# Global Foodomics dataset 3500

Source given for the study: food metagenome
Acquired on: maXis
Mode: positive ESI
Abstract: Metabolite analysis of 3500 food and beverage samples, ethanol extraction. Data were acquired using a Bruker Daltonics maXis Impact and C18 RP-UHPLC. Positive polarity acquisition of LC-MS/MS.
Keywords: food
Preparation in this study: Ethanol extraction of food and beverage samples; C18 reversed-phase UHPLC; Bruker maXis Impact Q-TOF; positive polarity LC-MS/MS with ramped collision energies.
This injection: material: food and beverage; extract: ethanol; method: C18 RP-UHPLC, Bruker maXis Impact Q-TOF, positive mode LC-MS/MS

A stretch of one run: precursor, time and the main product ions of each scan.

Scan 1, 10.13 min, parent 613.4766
(121.0981, 106)
(133.0983, 105)
(135.1137, 120)
(147.1135, 105)
(259.2013, 127)
(261.2165, 192)
(335.2527, 396)
(337.2688, 114)
(595.4654, 150)
(613.4764, 1000)

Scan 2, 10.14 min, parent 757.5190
(121.0981, 38)
(184.0695, 1000)
(185.0699, 37)
(311.2544, 71)
(338.2738, 37)
(754.5262, 92)
(755.5330, 215)
(757.5297, 87)

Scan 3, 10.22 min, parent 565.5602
(281.2914, 96)
(282.2733, 1000)
(283.2772, 170)
(299.3019, 172)
(300.3084, 75)
(309.3197, 93)
(310.3065, 998)
(311.3115, 193)
(327.3324, 350)
(328.3344, 54)

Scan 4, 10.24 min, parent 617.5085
(121.0980, 158)
(261.2176, 377)
(335.2537, 569)
(336.2563, 146)
(337.2687, 383)
(339.2850, 640)
(540.0001, 268)
(599.4977, 471)
(600.5005, 222)
(617.5082, 1000)

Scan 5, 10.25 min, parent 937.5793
(243.2046, 95)
(261.2171, 308)
(335.2539, 821)
(336.2577, 146)
(339.2847, 1000)
(340.2852, 185)
(599.5054, 183)
(600.5038, 89)
(617.5118, 219)
(937.5854, 136)

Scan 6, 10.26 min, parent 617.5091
(95.0836, 173)
(135.1140, 205)
(261.2169, 560)
(335.2540, 771)
(339.2853, 1000)
(340.2888, 221)
(540.0011, 285)
(599.4984, 405)
(600.5014, 178)
(617.5090, 813)

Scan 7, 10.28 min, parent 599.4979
(109.0998, 97)
(121.0967, 97)
(123.1133, 110)
(135.1146, 112)
(149.1294, 141)
(163.1453, 132)
(261.2162, 142)
(265.2483, 102)
(543.4643, 135)
(599.5005, 1000)

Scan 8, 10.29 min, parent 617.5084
(121.0978, 218)
(135.1139, 288)
(261.2167, 637)
(335.2530, 839)
(336.2567, 223)
(339.2847, 1000)
(340.2877, 227)
(539.9990, 245)
(599.4967, 434)
(617.5085, 908)

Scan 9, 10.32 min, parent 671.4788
(418.2635, 150)
(431.2693, 267)
(541.3458, 332)
(542.3536, 140)
(542.3786, 134)
(583.3889, 630)
(584.3948, 276)
(653.4689, 200)
(669.4991, 1000)
(671.4770, 396)

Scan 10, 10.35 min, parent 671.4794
(207.0964, 76)
(263.1167, 53)
(335.2162, 60)
(337.2702, 74)
(542.3553, 40)
(543.3599, 1000)
(544.3612, 320)
(545.3665, 65)
(669.4995, 69)
(671.4784, 155)

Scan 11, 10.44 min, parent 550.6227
(282.2766, 40)
(296.2536, 30)
(298.3456, 22)
(497.2685, 26)
(550.6238, 1000)

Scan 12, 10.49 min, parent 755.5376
(182.0527, 280)
(184.0694, 1000)
(195.0600, 264)
(214.0407, 124)
(306.1764, 565)
(307.1468, 133)
(311.2543, 127)
(338.1646, 183)
(345.1625, 301)
(347.1777, 529)

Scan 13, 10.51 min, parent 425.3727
(109.0991, 76)
(135.0800, 60)
(137.0929, 87)
(149.0932, 127)
(163.1082, 193)
(165.0878, 1000)
(177.0876, 203)
(191.1036, 198)
(205.1174, 209)
(219.1336, 106)

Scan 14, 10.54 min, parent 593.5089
(121.0984, 96)
(135.1135, 98)
(237.2182, 86)
(311.2537, 1000)
(312.2583, 207)
(313.2683, 87)
(339.2849, 881)
(340.2877, 198)
(575.4979, 354)
(576.5026, 136)

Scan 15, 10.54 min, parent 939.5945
(311.2523, 12)
(339.2837, 9)
(340.2888, 8)
(576.5045, 9)
(657.3401, 32)
(658.3458, 6)
(685.3717, 23)
(686.3784, 7)
(777.5485, 8)
(939.5947, 1000)

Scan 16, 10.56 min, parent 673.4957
(223.1287, 411)
(359.2514, 267)
(418.2644, 560)
(431.2730, 686)
(450.2543, 254)
(502.3584, 247)
(531.3595, 268)
(655.4848, 290)
(671.4855, 292)
(673.4955, 1000)

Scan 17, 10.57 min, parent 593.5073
(245.2219, 83)
(263.2320, 126)
(311.2540, 106)
(313.2695, 1000)
(314.2732, 203)
(337.2691, 697)
(338.2728, 165)
(339.2840, 106)
(575.4961, 258)
(576.5017, 99)

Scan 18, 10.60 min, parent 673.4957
(207.0959, 54)
(337.2666, 55)
(543.3599, 1000)
(544.3638, 316)
(545.3703, 70)
(585.4042, 88)
(586.4085, 37)
(655.4828, 72)
(671.4810, 186)
(673.4988, 229)

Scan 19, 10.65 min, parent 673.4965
(223.1264, 119)
(339.2851, 122)
(433.2887, 299)
(544.4041, 236)
(576.3953, 125)
(585.4058, 1000)
(586.4108, 368)
(655.4883, 207)
(656.4878, 112)
(673.4949, 358)

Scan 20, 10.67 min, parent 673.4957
(339.2842, 173)
(433.2895, 365)
(544.4048, 273)
(545.3760, 1000)
(546.3805, 526)
(585.4062, 548)
(586.4138, 265)
(655.4853, 217)
(671.5145, 188)
(673.4931, 422)

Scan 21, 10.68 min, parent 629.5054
(149.1296, 23)
(277.2206, 37)
(293.2051, 37)
(319.2205, 20)
(339.2894, 28)
(615.4810, 17)
(627.4829, 17)
(629.5024, 1000)

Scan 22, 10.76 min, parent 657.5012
(319.2227, 282)
(320.2244, 65)
(337.2624, 37)
(339.2816, 44)
(375.2453, 112)
(655.4849, 1000)
(657.5010, 908)

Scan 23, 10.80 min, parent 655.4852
(317.2082, 59)
(319.2202, 159)
(320.2227, 25)
(337.2694, 24)
(339.2857, 25)
(373.2301, 24)
(375.2446, 59)
(376.2547, 16)
(653.4428, 15)
(655.4852, 1000)

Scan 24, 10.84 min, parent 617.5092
(109.0993, 220)
(135.1134, 237)
(261.2168, 653)
(335.2544, 773)
(339.2855, 1000)
(340.2870, 222)
(540.0022, 249)
(599.4977, 488)
(600.5003, 205)
(617.5090, 969)

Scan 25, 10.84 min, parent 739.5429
(401.2604, 8)
(461.2821, 202)
(462.2892, 56)
(463.2942, 8)
(637.5102, 35)
(638.5165, 10)
(679.5228, 10)
(736.5057, 11)
(737.5162, 7)
(739.5430, 1000)

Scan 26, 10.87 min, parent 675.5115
(261.2159, 137)
(335.2507, 245)
(339.2851, 140)
(573.4044, 1000)
(574.4093, 413)
(575.4161, 103)
(657.4988, 146)
(672.5176, 137)
(673.5049, 102)
(675.5134, 393)

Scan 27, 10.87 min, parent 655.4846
(109.1004, 28)
(317.2054, 307)
(339.2869, 39)
(373.2325, 119)
(374.2340, 40)
(653.4904, 34)
(655.4846, 1000)

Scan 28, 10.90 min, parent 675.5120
(211.0540, 264)
(223.1264, 401)
(420.2804, 616)
(433.2875, 685)
(452.2710, 244)
(533.3750, 236)
(559.3910, 245)
(657.5013, 406)
(672.5140, 277)
(675.5104, 1000)

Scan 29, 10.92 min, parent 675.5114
(211.0538, 407)
(223.1270, 543)
(361.2681, 227)
(420.2801, 480)
(433.2878, 727)
(503.3656, 237)
(533.3769, 260)
(657.5021, 375)
(672.5186, 430)
(675.5112, 1000)

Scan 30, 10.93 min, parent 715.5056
(337.2682, 134)
(339.2855, 410)
(401.2577, 146)
(437.2815, 167)
(460.2726, 161)
(493.3843, 172)
(544.3709, 119)
(585.3718, 608)
(586.3729, 193)
(713.5229, 1000)

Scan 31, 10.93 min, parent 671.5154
(211.0533, 41)
(223.1280, 54)
(337.2687, 35)
(339.2844, 60)
(420.2804, 52)
(433.2878, 66)
(545.3765, 87)
(657.5015, 43)
(669.5001, 37)
(671.5165, 1000)

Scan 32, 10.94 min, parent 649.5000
(207.0960, 34)
(263.1203, 84)
(303.2619, 46)
(519.3615, 1000)
(520.3638, 293)
(521.3660, 55)
(631.4838, 61)
(649.4935, 145)

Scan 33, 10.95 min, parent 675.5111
(207.0960, 76)
(223.1260, 59)
(433.2873, 61)
(545.3758, 1000)
(546.3801, 333)
(547.3817, 61)
(657.5004, 85)
(672.5198, 528)
(673.5222, 162)
(675.5117, 250)

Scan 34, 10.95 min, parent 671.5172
(207.0961, 30)
(309.2362, 36)
(337.2698, 26)
(339.2849, 61)
(433.2884, 21)
(545.3758, 532)
(546.3797, 69)
(657.5018, 42)
(669.5016, 38)
(671.5170, 1000)

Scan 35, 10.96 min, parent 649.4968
(207.0985, 38)
(263.1213, 57)
(303.2627, 62)
(335.1396, 35)
(407.2741, 31)
(519.3617, 1000)
(520.3646, 326)
(521.3665, 46)
(631.4856, 47)
(649.4964, 131)

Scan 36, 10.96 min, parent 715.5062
(339.2849, 202)
(585.3711, 1000)
(586.3754, 423)
(627.4182, 739)
(628.4197, 308)
(697.4943, 167)
(698.4996, 126)
(712.5176, 83)
(713.5262, 396)
(715.5078, 455)

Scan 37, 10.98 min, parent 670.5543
(207.0950, 50)
(263.1208, 67)
(263.2307, 33)
(337.2702, 111)
(339.2851, 240)
(340.2886, 34)
(493.3829, 36)
(545.3760, 1000)
(546.3808, 43)
(657.5023, 59)

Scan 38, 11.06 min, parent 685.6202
(105.0680, 99)
(384.3227, 631)
(385.3263, 180)
(386.3381, 1000)
(387.3418, 288)
(401.3493, 225)
(403.3654, 224)
(404.3685, 72)
(667.6093, 224)
(668.6135, 101)

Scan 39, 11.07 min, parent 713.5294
(351.2475, 98)
(381.2982, 24)
(401.2655, 17)
(587.3868, 169)
(588.3911, 53)
(653.4989, 23)
(710.5231, 20)
(710.6087, 50)
(711.5147, 71)
(713.5283, 1000)

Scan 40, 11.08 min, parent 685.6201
(105.0680, 145)
(355.2943, 57)
(384.3225, 556)
(385.3241, 172)
(386.3371, 1000)
(387.3389, 238)
(401.3479, 190)
(403.3637, 164)
(404.3647, 60)
(667.6078, 129)

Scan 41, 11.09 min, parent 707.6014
(704.5488, 12)
(705.3972, 8)
(705.5166, 13)
(705.5859, 62)
(707.6008, 1000)

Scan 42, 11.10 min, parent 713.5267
(351.2507, 63)
(437.2872, 96)
(652.5057, 64)
(653.5118, 55)
(709.6037, 63)
(710.5276, 91)
(710.5702, 66)
(711.5093, 559)
(713.5280, 1000)

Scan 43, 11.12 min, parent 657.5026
(319.2206, 180)
(320.2240, 36)
(321.2361, 33)
(339.2851, 46)
(340.2886, 14)
(375.2462, 41)
(377.2613, 16)
(403.2726, 11)
(655.5203, 66)
(657.5013, 1000)

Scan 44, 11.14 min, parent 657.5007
(319.2201, 212)
(320.2232, 39)
(321.2303, 12)
(339.2867, 38)
(340.2887, 9)
(375.2459, 81)
(376.2468, 15)
(655.5173, 17)
(657.5013, 1000)

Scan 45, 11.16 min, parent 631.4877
(183.1353, 84)
(313.2698, 58)
(319.2188, 248)
(320.2206, 63)
(339.2835, 239)
(353.2671, 81)
(375.2455, 124)
(617.5065, 122)
(629.5524, 165)
(631.4854, 1000)

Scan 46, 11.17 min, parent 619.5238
(263.2333, 123)
(337.2702, 807)
(338.2723, 180)
(339.2853, 1000)
(340.2891, 225)
(477.9838, 170)
(540.0010, 366)
(601.5143, 557)
(602.5175, 260)
(619.5244, 331)

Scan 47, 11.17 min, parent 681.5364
(403.2773, 266)
(404.2805, 58)
(678.5363, 29)
(679.5381, 46)
(681.5366, 1000)

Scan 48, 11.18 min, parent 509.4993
(226.2126, 244)
(253.2601, 144)
(254.2437, 1000)
(255.2463, 205)
(271.2701, 204)
(281.2908, 115)
(282.2756, 981)
(283.2778, 228)
(299.3022, 182)
(310.3074, 232)

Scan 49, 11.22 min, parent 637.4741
(283.2596, 86)
(301.2119, 27)
(311.2871, 54)
(335.2503, 30)
(337.2643, 43)
(339.2832, 51)
(353.2685, 27)
(359.2565, 36)
(634.4783, 28)
(637.4755, 1000)

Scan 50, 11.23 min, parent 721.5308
(148.9941, 91)
(445.2849, 218)
(446.2921, 79)
(597.4802, 109)
(616.4202, 122)
(637.4760, 76)
(718.5630, 242)
(719.5262, 83)
(719.5668, 109)
(721.5326, 1000)

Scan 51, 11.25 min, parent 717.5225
(181.0435, 701)
(253.0623, 473)
(265.1354, 573)
(403.2791, 516)
(462.2902, 584)
(475.2966, 636)
(615.4170, 1000)
(616.4242, 379)
(699.5098, 463)
(714.5287, 397)

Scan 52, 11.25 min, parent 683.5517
(613.4742, 107)
(614.4863, 30)
(680.5611, 27)
(681.5344, 191)
(683.5511, 1000)

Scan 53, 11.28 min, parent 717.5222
(181.0433, 521)
(253.0643, 396)
(265.1364, 366)
(309.1268, 249)
(403.2776, 381)
(462.2914, 420)
(475.2975, 559)
(494.2805, 230)
(699.5108, 277)
(717.5307, 1000)

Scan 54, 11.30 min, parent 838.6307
(613.4741, 10)
(614.4821, 6)
(838.6312, 1000)

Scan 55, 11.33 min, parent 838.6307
(838.6321, 1000)

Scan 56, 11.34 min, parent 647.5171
(309.2304, 34)
(339.2815, 41)
(645.4946, 42)
(647.5178, 1000)

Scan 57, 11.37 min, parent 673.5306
(613.5013, 20)
(670.5282, 19)
(671.5148, 42)
(673.5328, 1000)

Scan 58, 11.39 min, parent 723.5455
(148.9941, 48)
(361.2675, 47)
(362.2676, 17)
(445.2888, 153)
(446.2884, 57)
(597.4791, 29)
(663.5281, 34)
(685.4184, 16)
(721.5304, 77)
(723.5470, 1000)

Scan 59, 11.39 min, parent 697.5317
(311.2909, 56)
(319.2184, 52)
(361.2645, 56)
(381.2913, 43)
(419.2733, 99)
(575.4966, 51)
(694.5443, 48)
(695.5286, 46)
(697.5317, 1000)

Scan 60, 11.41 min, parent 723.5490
(148.9934, 11)
(361.2664, 55)
(362.2682, 11)
(445.2870, 188)
(446.2916, 40)
(447.2952, 11)
(663.5247, 14)
(685.4301, 7)
(721.5347, 13)
(723.5482, 1000)

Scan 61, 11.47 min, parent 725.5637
(148.9940, 42)
(363.2773, 15)
(587.4543, 27)
(588.4654, 18)
(597.4792, 30)
(685.4322, 29)
(686.4360, 15)
(722.5448, 13)
(723.5483, 240)
(725.5624, 1000)

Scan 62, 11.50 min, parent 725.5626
(148.9953, 25)
(363.2839, 32)
(587.4626, 16)
(597.4833, 20)
(685.4321, 21)
(686.4327, 11)
(722.5316, 7)
(723.4955, 21)
(723.5488, 64)
(725.5625, 1000)

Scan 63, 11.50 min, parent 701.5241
(319.2199, 146)
(320.2254, 30)
(321.2295, 36)
(381.2989, 34)
(417.2579, 74)
(639.4875, 81)
(640.4969, 46)
(698.5336, 105)
(699.5117, 1000)
(701.5258, 321)

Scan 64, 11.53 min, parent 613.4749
(283.2582, 26)
(311.2554, 29)
(337.2711, 37)
(359.2513, 29)
(610.4988, 24)
(610.5679, 30)
(613.4745, 1000)

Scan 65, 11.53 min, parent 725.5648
(148.9909, 32)
(361.2621, 37)
(597.4890, 31)
(685.4288, 88)
(686.4290, 43)
(723.4443, 33)
(723.5466, 1000)
(725.5590, 220)

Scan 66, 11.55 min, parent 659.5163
(321.2367, 153)
(322.2385, 22)
(339.2876, 35)
(361.2690, 16)
(377.2604, 60)
(379.2859, 21)
(403.2819, 19)
(657.5344, 171)
(659.5161, 1000)

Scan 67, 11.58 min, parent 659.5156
(321.2367, 129)
(322.2374, 31)
(339.2839, 36)
(377.2628, 29)
(378.2688, 21)
(379.2751, 17)
(656.5259, 10)
(657.5408, 99)
(659.5159, 1000)

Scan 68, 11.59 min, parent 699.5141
(319.2207, 78)
(417.2536, 77)
(421.2886, 110)
(445.2842, 212)
(575.5056, 65)
(639.4911, 227)
(641.4994, 71)
(696.5453, 78)
(697.5295, 1000)
(699.5215, 772)

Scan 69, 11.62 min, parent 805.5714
(265.2475, 6)
(339.2844, 15)
(340.2892, 10)
(523.3173, 108)
(524.3233, 44)
(525.3237, 9)
(805.5729, 1000)

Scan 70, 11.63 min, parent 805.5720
(265.2505, 9)
(339.2851, 17)
(340.2934, 7)
(501.3370, 6)
(523.3181, 153)
(524.3206, 42)
(525.3270, 6)
(805.5732, 1000)

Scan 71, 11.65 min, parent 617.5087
(95.0827, 65)
(135.1150, 89)
(149.1290, 67)
(247.2386, 85)
(265.2498, 75)
(339.2849, 1000)
(340.2880, 102)
(539.9971, 155)
(603.5316, 174)
(617.5104, 69)

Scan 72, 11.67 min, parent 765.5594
(101.0692, 65)
(403.2775, 204)
(639.4957, 35)
(763.5610, 28)
(765.5579, 1000)

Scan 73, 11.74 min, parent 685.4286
(215.9922, 19)
(585.4818, 24)
(615.4897, 34)
(616.4922, 21)
(683.5214, 19)
(685.4294, 1000)

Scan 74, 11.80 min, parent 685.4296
(685.4294, 1000)

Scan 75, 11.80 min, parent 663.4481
(439.1981, 318)
(440.2021, 85)
(495.2599, 1000)
(496.2633, 373)
(551.3228, 766)
(552.3265, 275)
(553.3306, 81)
(607.3839, 465)
(608.3876, 206)
(663.4492, 221)

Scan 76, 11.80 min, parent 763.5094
(101.0686, 1000)
(102.0709, 52)
(403.2786, 55)

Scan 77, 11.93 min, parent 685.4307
(615.4916, 365)
(615.5681, 29)
(616.4959, 191)
(617.4987, 47)
(683.4280, 28)
(683.4999, 23)
(685.4303, 1000)

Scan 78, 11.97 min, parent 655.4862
(353.2667, 49)
(375.2454, 28)
(379.2801, 78)
(401.2617, 54)
(573.4827, 101)
(574.4853, 29)
(589.4836, 30)
(595.4617, 55)
(596.4608, 27)
(655.4855, 1000)

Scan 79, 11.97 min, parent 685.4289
(90.9745, 43)
(615.4893, 625)
(616.4924, 258)
(617.4869, 50)
(682.5731, 27)
(685.4296, 1000)

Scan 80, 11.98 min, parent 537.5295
(281.2905, 151)
(282.2752, 1000)
(283.2776, 213)
(299.3018, 217)
(300.3051, 57)
(537.5297, 39)

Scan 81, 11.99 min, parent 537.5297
(281.2909, 140)
(282.2747, 1000)
(283.2778, 183)
(299.3011, 209)
(300.3041, 38)
(537.5297, 33)

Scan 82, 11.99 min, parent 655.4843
(237.2162, 51)
(353.2638, 92)
(375.2468, 66)
(379.2766, 170)
(401.2573, 79)
(573.4798, 178)
(589.4735, 128)
(590.4727, 66)
(595.4598, 91)
(655.4838, 1000)

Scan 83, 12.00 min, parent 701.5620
(82.9433, 21)
(321.2307, 51)
(339.2776, 33)
(615.4899, 21)
(641.5028, 69)
(642.5079, 38)
(698.5333, 18)
(698.6108, 22)
(699.5518, 134)
(701.5613, 1000)

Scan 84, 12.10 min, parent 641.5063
(283.2610, 64)
(339.2779, 48)
(638.6010, 46)
(641.5054, 1000)

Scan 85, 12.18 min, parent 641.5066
(283.2591, 153)
(284.2610, 69)
(311.2916, 217)
(312.2946, 72)
(339.2850, 44)
(638.6024, 73)
(639.3900, 47)
(639.5096, 48)
(641.5063, 1000)

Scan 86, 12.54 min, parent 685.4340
(102.0560, 58)
(617.5082, 289)
(618.5171, 124)
(682.5795, 54)
(683.3259, 54)
(685.4316, 1000)

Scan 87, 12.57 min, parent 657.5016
(265.2498, 31)
(353.2665, 53)
(375.2497, 55)
(381.2967, 76)
(403.2744, 46)
(575.4969, 122)
(576.5042, 58)
(591.4948, 41)
(597.4811, 55)
(657.5037, 1000)

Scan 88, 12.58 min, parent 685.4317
(327.2245, 71)
(379.2820, 97)
(617.5081, 789)
(618.5126, 354)
(682.5607, 107)
(683.4400, 55)
(683.5197, 446)
(685.4318, 1000)

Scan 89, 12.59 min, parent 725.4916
(575.5018, 54)
(597.4719, 71)
(598.4869, 63)
(657.5018, 1000)
(658.5062, 607)
(659.5000, 114)
(685.4308, 393)
(686.4313, 146)

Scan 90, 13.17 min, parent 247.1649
(107.0603, 40)
(124.0851, 1000)
(125.0874, 67)
(148.0836, 343)
(165.1123, 114)
